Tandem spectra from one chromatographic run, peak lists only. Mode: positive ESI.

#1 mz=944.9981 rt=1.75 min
over 10% | 301.0855 337.1001 623.2935 810.8887 944.9985
up to 10% | 251.1898 399.0680 411.2469 714.6683 756.9505

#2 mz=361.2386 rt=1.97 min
over 10% | 105.0346 106.0347 163.0762 164.0776 334.2419
up to 10% | 104.8847 105.1216 116.9981 184.0059 225.1324 279.2156 313.1944 333.2477

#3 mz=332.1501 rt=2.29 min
over 10% | 105.0325 149.0597
up to 10% | 149.0201 150.0485 150.0712 176.8968 230.0812 237.1213 264.9185 276.9206 284.9814 289.0154 295.2086 315.2334

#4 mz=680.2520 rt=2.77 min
over 10% | 337.1015 365.1362 366.1436 367.1414 422.8893 512.8723 597.1253 599.2519
up to 10% | 243.0984 338.1043 400.2860 410.8724 540.7311 580.6602

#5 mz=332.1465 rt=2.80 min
over 10% | 105.0342 149.0594 150.0636
up to 10% | 106.0448 112.9228 147.9817 194.9480 203.0860 222.0090 228.0149 260.9243 267.1549 285.1660 297.2321

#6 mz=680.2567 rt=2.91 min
over 10% | 337.1011 365.1340 366.1381
up to 10% | 123.0379 149.0657 337.0648 365.3861 488.6510 491.8409 526.9184 555.2874 576.8853 600.7485 616.7144

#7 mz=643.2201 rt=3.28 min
over 10% | 301.0702 365.1352 366.1360
up to 10% | 149.0532 303.0689 317.0431 325.0597 325.1967 335.0455 337.0995 353.0696 367.1403 586.2424 613.5262

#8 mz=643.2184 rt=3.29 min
over 10% | 301.0760 365.1373 366.1362
up to 10% | 233.0807 317.2092 335.0401 410.9947 423.7986 455.0079 474.5706 485.5442 522.7903 588.1007 596.3197

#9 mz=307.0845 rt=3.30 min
over 10% | 182.0605 210.0539 210.0877 238.0855 282.0749
up to 10% | 96.0692 108.0462 118.0392 180.0728 183.0681 194.0597 223.0648 236.0682 305.2301

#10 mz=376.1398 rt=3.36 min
over 10% | 198.0915 199.0910 226.0863
up to 10% | 149.0590 177.1336 192.1175 214.0849 216.0932 227.0216 227.0885 233.0108 250.9411 300.1144 333.2451

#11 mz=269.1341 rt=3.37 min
over 10% | 92.0481 108.0440 156.0125
up to 10% | 80.0490 93.0509 96.0426 105.0095 108.0014 109.0479 110.0531 161.9866 217.0767 235.0806 267.1530

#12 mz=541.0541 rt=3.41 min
over 10% | 156.0112 271.0316 433.4784
up to 10% | 92.0475 117.0284 156.0976 157.0253 158.0066 269.1417 443.9258 451.9499 457.9939 474.3911 516.9404

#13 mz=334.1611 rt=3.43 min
over 10% | 105.0336 149.0595 150.0654 200.0997 201.1144 229.1062
up to 10% | 106.0384 178.0531 181.0065 203.1121 212.1028 268.1209 276.1689 334.1572

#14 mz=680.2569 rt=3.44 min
over 10% | 243.1037 337.1032 338.1086 365.1347 366.1413
up to 10% | 95.0896 175.0427 251.1204 326.9883 338.0162 438.1945 517.0131 520.8149 667.1777

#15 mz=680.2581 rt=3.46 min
over 10% | 337.1024 365.1335 366.1344
up to 10% | 338.1604 375.0060 381.0816 392.0316 532.7669 534.8444 588.2128 600.4413 638.6460 638.7120 645.7786

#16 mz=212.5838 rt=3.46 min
over 10% | 74.9318 105.0333 149.0579 151.9774 163.0228 199.0419 200.0490 208.9630
up to 10% | 106.0357 136.9246 142.9974 174.0627 201.0374 210.0528

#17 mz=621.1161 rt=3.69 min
over 10% | 337.1015 338.1104
up to 10% | 239.0141 332.0566 339.1067 365.1341 365.3880 367.2092 379.9899 391.1103 427.5214 482.8916 553.8669 584.3023

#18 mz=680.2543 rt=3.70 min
over 10% | 337.1024 338.1074 365.1358 366.1371
up to 10% | 131.0670 313.0291 339.1056 367.1517 368.1407 423.9597 440.9550 528.7990 622.0222 624.7884

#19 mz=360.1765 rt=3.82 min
over 10% | 105.0343 163.0746 164.0791 167.9074
up to 10% | 84.9615 118.0884 125.0063 133.9651 238.0785 245.0755 247.9906 255.0684 278.9474 312.9306

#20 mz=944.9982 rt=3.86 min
over 10% | 227.0390 305.0769 337.1003 338.1001 350.3077 452.7057 457.3760 524.7518 600.8471 605.1858 724.7243 787.7224 827.0201 944.9869

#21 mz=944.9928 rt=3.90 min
over 10% | 263.0836 263.1317 337.1107 338.1037 339.1078 365.1347 477.9113 505.9047 570.7217 635.1901 706.7300 734.8437 943.2353 944.9970

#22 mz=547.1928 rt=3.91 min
over 10% | 233.0838 234.0766 235.1253 337.1028 338.1036
up to 10% | 338.1345 355.1110 389.0298 413.4036 427.9253 452.7562 459.9286 468.8949 473.7361

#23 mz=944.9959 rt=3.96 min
over 10% | 183.0571 233.0744 281.1423 337.1041 338.0794 338.1127 365.1341 373.0650 670.6462 703.8882 742.7603 754.5796 754.8719 945.0010

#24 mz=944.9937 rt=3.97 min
over 10% | 202.0746 233.0779 323.1502 337.0992 366.1368 470.2772 535.7603 760.9590 802.6377 820.7134 835.4388 860.8641 928.8288 944.9979

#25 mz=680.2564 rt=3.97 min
over 10% | 337.1022 365.1350 366.1354
up to 10% | 243.0887 251.1263 252.0857 325.0836 332.8787 391.0712 405.9970 406.7932 469.0419 480.7292 525.6666

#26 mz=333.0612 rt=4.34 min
over 10% | 105.0339 149.0581 313.2036 333.0612
up to 10% | 99.9971 141.0494 150.0636 151.0621 203.1465 218.1000 250.0099 251.9116 279.2128 295.0501

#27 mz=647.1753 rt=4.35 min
over 10% | 333.0612 334.0638 335.0611 337.1034 338.1071
up to 10% | 149.0591 259.0090 333.2514 335.1835 336.0585 337.1555 339.1139 381.0208 435.4188

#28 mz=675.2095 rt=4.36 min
over 10% | 333.0589 337.1060 365.1362 366.1350
up to 10% | 125.0310 163.0809 223.1033 233.0746 312.0821 334.0672 335.0594 359.0424 367.1406 517.5427

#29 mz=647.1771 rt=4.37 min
over 10% | 333.0613 335.0596 337.1036
up to 10% | 105.0333 149.0600 217.1045 333.0078 334.0669 337.0501 338.1046 365.1311 385.0398 515.7882 528.7403

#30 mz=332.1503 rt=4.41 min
over 10% | 105.0332 149.0591
up to 10% | 78.0421 149.1369 150.0635 191.0647 202.0128 205.0417 217.0732 219.0554 230.0735 278.9377 287.1143 295.2040

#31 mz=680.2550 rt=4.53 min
over 10% | 337.1037 338.1060 365.1331 366.1381
up to 10% | 163.0631 267.1180 337.2972 343.1352 429.0760 547.5108 555.9101 569.2104 634.7436 651.5200

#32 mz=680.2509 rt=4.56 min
over 10% | 337.1028 338.1030 365.1335 366.1371
up to 10% | 129.0527 235.1354 282.9106 331.1710 339.1185 367.1341 412.9145 466.9466 622.7183 660.3813

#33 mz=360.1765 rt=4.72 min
over 10% | 105.0334 106.0407 163.0758 263.9344
up to 10% | 139.0080 139.0961 163.0399 209.0452 212.8430 215.0374 232.9236 264.1648 307.2329 331.0065

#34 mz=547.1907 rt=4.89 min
over 10% | 233.0748 250.9307 284.1314 337.1042 338.1035
up to 10% | 234.0835 249.0678 252.0851 311.9648 350.1716 373.0197 374.9061 424.2190 536.3475

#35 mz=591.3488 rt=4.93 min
over 10% | 233.1315 278.1893 279.1930
up to 10% | 91.0532 105.0688 117.0695 191.0851 234.1352 280.1939

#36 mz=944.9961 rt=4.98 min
over 10% | 147.1113 271.1759 305.1720 307.1608 337.0997 365.1420 518.8533 655.8188 660.7625 661.8911 692.7087 784.7847 804.7413 918.9839

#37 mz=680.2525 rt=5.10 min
over 10% | 337.1017 338.1074 365.1341
up to 10% | 133.0841 161.0995 243.0992 337.1920 363.0149 366.1342 367.1482 496.7069 519.0590 527.0321 676.6830

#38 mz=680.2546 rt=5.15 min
over 10% | 337.1035 365.1359 366.1413
up to 10% | 208.0572 217.1014 244.1197 263.9835 334.0971 338.1098 462.3265 566.2611 573.2476 574.2239 631.8058

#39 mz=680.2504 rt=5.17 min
over 10% | 337.1044 338.1103 365.0758 365.1340 366.1433
up to 10% | 151.0364 166.0926 198.0768 261.1100 315.0922 355.1160 413.8779 469.0885 570.9949

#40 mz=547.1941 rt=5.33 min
over 10% | 233.0795 337.1038 449.9850
up to 10% | 153.0807 164.9207 274.8593 308.9607 310.9911 336.8062 338.1131 365.1350 394.8229 409.1527 545.1821

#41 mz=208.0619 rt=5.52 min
over 10% | 105.0318 105.0576 119.0904 121.0892 167.0712 178.0716 178.9983 183.0993 183.9977 184.1107 186.9508 190.9586 197.0199 203.0203

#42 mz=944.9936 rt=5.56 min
over 10% | 124.0838 153.0894 231.0664 337.1078 365.1413 434.1093 548.8980 626.0356 711.4139 716.0511 803.5645 822.6523 876.8397 944.9924

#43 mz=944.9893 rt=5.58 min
over 10% | 96.0539 125.0272 248.1097 261.1588 337.1146 338.1078 445.2553 478.8911 500.8979 557.3126 616.9807 650.6441 718.1405 945.0017

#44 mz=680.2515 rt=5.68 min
over 10% | 337.1024 338.1109 365.1357 366.1377
up to 10% | 128.9994 209.1051 228.9992 282.0630 337.1536 367.1397 451.0276 452.9764 508.9941 533.1945

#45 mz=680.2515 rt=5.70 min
over 10% | 243.0965 337.1035 338.1098 365.1361 366.1358
up to 10% | 339.1115 367.1411 371.0846 381.8225 419.3947 493.7892 497.8891 527.7783 621.9564

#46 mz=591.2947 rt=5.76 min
over 10% | 277.1760 278.1783 337.1029 338.1110 365.1441
up to 10% | 279.1792 383.0977 391.0808 394.0547 458.9107 466.0442 481.8527 549.1169 583.0158

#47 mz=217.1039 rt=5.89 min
over 10% | 156.0844 184.1112 185.1144 212.1051
up to 10% | 119.0068 128.0631 129.0587 137.9024 154.0594 156.0623 160.1079 165.9928 173.0681 180.0740

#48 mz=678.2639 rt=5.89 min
over 10% | 336.1207 337.1223 365.1361
up to 10% | 163.0779 308.0872 336.0779 337.3176 338.1258 366.1357 367.1429 483.0426 505.8345 520.7794 569.6486

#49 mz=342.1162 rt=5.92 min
over 10% | 268.0959 269.0987 286.1060 294.1005 305.0805 314.0848 316.0839 319.0952 328.1013 333.1107 334.0946 342.1154
up to 10% | 276.0899 298.0742

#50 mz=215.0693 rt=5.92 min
over 10% | 105.0340 184.1117 185.1136 212.1052 213.1117
up to 10% | 115.9994 139.0260 139.0571 156.0823 177.0100 181.0895 193.0608 196.1122 200.1083

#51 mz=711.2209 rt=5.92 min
over 10% | 398.0892 416.1001 417.1041
up to 10% | 336.1196 337.1209 388.0742 399.0926 400.0927 418.1068 420.0891 434.1091 711.2145

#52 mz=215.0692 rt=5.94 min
over 10% | 184.1109 212.1045
up to 10% | 84.9944 97.9946 123.0902 134.0071 136.0489 182.0946 185.1146 186.0536 186.1287 190.9524 196.1041 213.1073

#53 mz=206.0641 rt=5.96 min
over 10% | 87.9381 118.0365 184.1121
up to 10% | 97.9908 100.0264 105.0332 133.0893 153.0880 159.0604 161.9889 166.0000 168.0787 172.9353 179.0006

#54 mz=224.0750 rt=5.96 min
over 10% | 152.0220 184.1122 212.1081
up to 10% | 84.9585 97.9936 113.9630 115.9999 129.0760 137.0051 153.0421 155.0870 172.0320 196.1093 215.0146

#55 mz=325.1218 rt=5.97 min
over 10% | 212.1060 214.1004 268.0956 269.0923 280.0605 282.1026 286.1065 297.0879 297.2401 306.0907 311.1052 318.1196 319.1335
up to 10% | 312.1103

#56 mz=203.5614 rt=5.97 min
over 10% | 84.9613 105.0350 115.9994 133.0534 134.0113 145.0123 179.0224 183.1012 184.1128

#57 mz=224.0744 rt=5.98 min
over 10% | 103.0013 103.0537 134.0125 154.0306 160.9911 184.1119 206.1214 212.1048
up to 10% | 105.0341 116.0045 121.1643 137.0873 166.9853 213.1114

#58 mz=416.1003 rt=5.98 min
over 10% | 268.0948 276.0901 277.0902 280.0631 294.0996 298.0749 316.0865 328.0816 334.0935 342.0610 370.0616 388.0772 398.0964 416.1002

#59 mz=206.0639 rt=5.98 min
over 10% | 97.9899 105.0323 119.0421 135.0936 148.0838 151.0387 184.1106

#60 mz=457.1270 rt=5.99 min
over 10% | 268.0917 276.0905 294.1017 295.1013 298.0717 316.0893 334.0971 336.1083 370.0546 378.0809 388.0641 398.0924 416.0988 417.0967

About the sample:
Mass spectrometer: maXis
Study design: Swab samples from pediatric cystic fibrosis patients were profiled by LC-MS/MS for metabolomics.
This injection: method: maXis LC-MS/MS; run type: pooled QC
Title: Pediatric CF samples
Accession: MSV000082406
